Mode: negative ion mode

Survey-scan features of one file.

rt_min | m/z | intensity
12.70 | 324.756 | 1.2e1
12.72 | 190.879 | 1.8e1
12.72 | 188.878 | 1.1e1
12.72 | 192.927 | 8.7e0
12.74 | 146.894 | 2.4e1
12.74 | 174.890 | 1.7e1
12.74 | 142.887 | 1.7e1
12.74 | 176.885 | 1.3e1
12.74 | 182.929 | 1.3e1
12.74 | 261.810 | 1.1e1
12.74 | 296.779 | 1.1e1
12.74 | 295.785 | 6.8e0
12.75 | 304.772 | 1.6e1
12.77 | 306.776 | 1.4e1
12.77 | 187.884 | 1.2e1
12.77 | 360.736 | 8.1e0
12.79 | 204.882 | 1.8e1
12.79 | 190.884 | 1.6e1
12.79 | 206.867 | 1.3e1
12.79 | 494.731 | 9.1e0
12.79 | 629.639 | 6.1e0
12.79 | 603.618 | 6.1e0
12.81 | 342.844 | 2.6e1
12.82 | 490.766 | 1.6e1
12.82 | 112.978 | 1.2e1
12.82 | 177.857 | 7.1e0
12.84 | 117.924 | 2.9e1
12.86 | 104.923 | 9.1e0
12.87 | 340.839 | 3.3e1
12.87 | 102.930 | 3.0e1
12.87 | 118.921 | 2.1e1
12.87 | 244.849 | 1.9e1
12.87 | 136.884 | 1.5e1
12.87 | 114.931 | 1.2e1
12.87 | 593.136 | 7.2e0
12.89 | 258.820 | 1.8e1
12.89 | 142.887 | 1.7e1
12.89 | 305.773 | 7.1e0
12.91 | 112.983 | 1.5e1
12.91 | 204.879 | 1.5e1
12.91 | 113.921 | 5.1e0
12.92 | 402.770 | 8.3e0
12.92 | 105.914 | 5.1e0
12.94 | 342.847 | 2.2e1
12.94 | 134.888 | 1.5e1
12.94 | 189.846 | 8.1e0
12.94 | 301.774 | 7.1e0
12.96 | 174.858 | 3.8e1
12.96 | 146.894 | 2.8e1
12.96 | 176.884 | 1.4e1
12.96 | 158.932 | 9.7e0
12.98 | 252.861 | 1.2e1
12.98 | 314.754 | 1.2e1
12.98 | 190.881 | 1.2e1
12.98 | 296.860 | 6.1e0
12.99 | 101.930 | 1.3e1
12.99 | 308.769 | 1.1e1
12.99 | 182.930 | 7.1e0
12.99 | 696.569 | 5.1e0
13.01 | 201.882 | 2.4e1
13.01 | 296.788 | 1.3e1
13.01 | 127.925 | 1.2e1
13.03 | 102.961 | 2.0e1
13.03 | 262.806 | 2.0e1
13.03 | 531.702 | 1.8e1
13.03 | 316.859 | 1.4e1
13.03 | 145.896 | 1.1e1
13.03 | 261.805 | 1.0e1
13.03 | 123.966 | 9.1e0
13.04 | 180.929 | 1.9e1
13.04 | 490.765 | 1.5e1
13.04 | 298.790 | 1.2e1
13.04 | 129.928 | 9.1e0
13.06 | 344.840 | 1.9e1
13.06 | 298.853 | 1.4e1
13.06 | 296.793 | 8.1e0
13.08 | 178.844 | 1.4e1
13.08 | 300.860 | 8.5e0
13.08 | 722.578 | 7.1e0
13.09 | 137.001 | 1.2e1
13.11 | 102.932 | 3.2e1
13.11 | 418.778 | 1.3e1
13.13 | 342.837 | 2.6e1
13.13 | 112.980 | 1.5e1
13.13 | 188.878 | 1.4e1
13.13 | 114.931 | 1.2e1
13.13 | 136.884 | 1.0e1
13.15 | 238.859 | 2.0e1
13.16 | 531.714 | 1.1e1
13.16 | 401.793 | 9.1e0
13.16 | 124.963 | 8.1e0
13.16 | 234.862 | 7.1e0
13.16 | 638.690 | 6.7e0
13.18 | 518.956 | 2.2e1
13.18 | 429.790 | 1.9e1
13.18 | 226.817 | 8.1e0
13.18 | 294.807 | 7.1e0
13.20 | 180.933 | 1.7e1
13.20 | 123.963 | 1.0e1
13.20 | 176.889 | 8.4e0
13.20 | 713.159 | 8.1e0
13.20 | 609.143 | 4.1e0
13.21 | 316.752 | 1.3e1
13.21 | 250.858 | 1.1e1
13.23 | 143.892 | 1.5e1
13.25 | 186.890 | 8.7e0
13.26 | 344.837 | 2.7e1
13.26 | 144.920 | 1.8e1
13.26 | 190.877 | 1.8e1
13.28 | 340.845 | 2.9e1
13.28 | 176.852 | 2.7e1
13.28 | 240.859 | 1.7e1
13.28 | 208.860 | 1.1e1
13.28 | 310.758 | 7.1e0
13.28 | 182.924 | 6.9e0
13.28 | 254.840 | 6.1e0
13.30 | 638.676 | 9.1e0
13.30 | 284.771 | 6.1e0
13.33 | 418.768 | 1.5e1
13.33 | 167.966 | 1.1e1
13.33 | 114.927 | 8.1e0
13.37 | 220.829 | 1.3e1
13.37 | 265.132 | 8.1e0
13.37 | 163.879 | 8.1e0
13.37 | 124.958 | 6.1e0
13.37 | 716.585 | 6.1e0
13.40 | 206.867 | 1.1e1
13.40 | 129.925 | 8.1e0
13.40 | 593.130 | 7.6e0
13.43 | 114.933 | 1.1e1
13.43 | 222.822 | 9.1e0
13.45 | 174.857 | 3.7e1
13.45 | 137.005 | 1.9e1
13.45 | 713.150 | 1.1e1
13.47 | 429.786 | 1.5e1
13.47 | 180.931 | 1.2e1
13.47 | 714.619 | 6.1e0
13.49 | 202.888 | 3.2e1
13.50 | 180.936 | 2.0e1
13.50 | 366.776 | 9.1e0
13.50 | 125.922 | 6.1e0
13.50 | 228.819 | 5.1e0
13.52 | 198.892 | 2.2e1
13.52 | 126.903 | 5.1e0
13.54 | 344.839 | 3.0e1
13.54 | 144.882 | 1.8e1
13.54 | 527.690 | 1.3e1
13.54 | 167.965 | 1.1e1
13.54 | 191.840 | 8.1e0
13.54 | 713.168 | 7.1e0
13.54 | 817.481 | 7.1e0
13.55 | 340.853 | 2.1e1
13.55 | 316.851 | 9.1e0
13.55 | 475.784 | 5.1e0
13.57 | 140.894 | 2.1e1
13.57 | 496.724 | 1.3e1
13.57 | 189.843 | 1.0e1
13.59 | 174.889 | 1.4e1
13.59 | 101.930 | 1.3e1
13.59 | 312.163 | 5.1e0
13.60 | 264.813 | 1.4e1
13.60 | 123.964 | 8.1e0
13.62 | 144.916 | 1.6e1
13.62 | 169.869 | 6.1e0
13.64 | 102.960 | 1.9e1
13.64 | 137.001 | 1.6e1
13.64 | 199.845 | 1.3e1
13.64 | 258.844 | 1.0e1
13.64 | 280.780 | 4.1e0
13.66 | 146.919 | 1.5e1
13.66 | 134.891 | 1.5e1
13.66 | 246.850 | 1.5e1
13.66 | 309.160 | 1.4e1
13.67 | 334.802 | 6.1e0
13.69 | 342.843 | 2.1e1
13.69 | 136.888 | 1.7e1
13.69 | 176.891 | 1.4e1
13.71 | 240.857 | 2.2e1
13.71 | 144.890 | 1.9e1
13.71 | 206.863 | 1.1e1
13.72 | 178.850 | 1.6e1
13.72 | 325.171 | 1.0e1
13.72 | 113.919 | 9.1e0
13.74 | 302.780 | 1.6e1
13.74 | 174.895 | 1.2e1
13.76 | 134.886 | 1.3e1
13.76 | 160.930 | 1.2e1
13.77 | 485.269 | 2.2e1
13.77 | 118.922 | 2.2e1
13.77 | 488.770 | 1.2e1
13.77 | 114.929 | 1.1e1
13.77 | 834.514 | 6.1e0
13.79 | 202.884 | 3.5e1
13.79 | 137.006 | 1.1e1
13.79 | 319.740 | 6.1e0
13.79 | 307.781 | 6.1e0
13.81 | 174.856 | 3.7e1
13.81 | 123.964 | 6.1e0
13.83 | 101.934 | 8.1e0
13.83 | 764.524 | 5.1e0
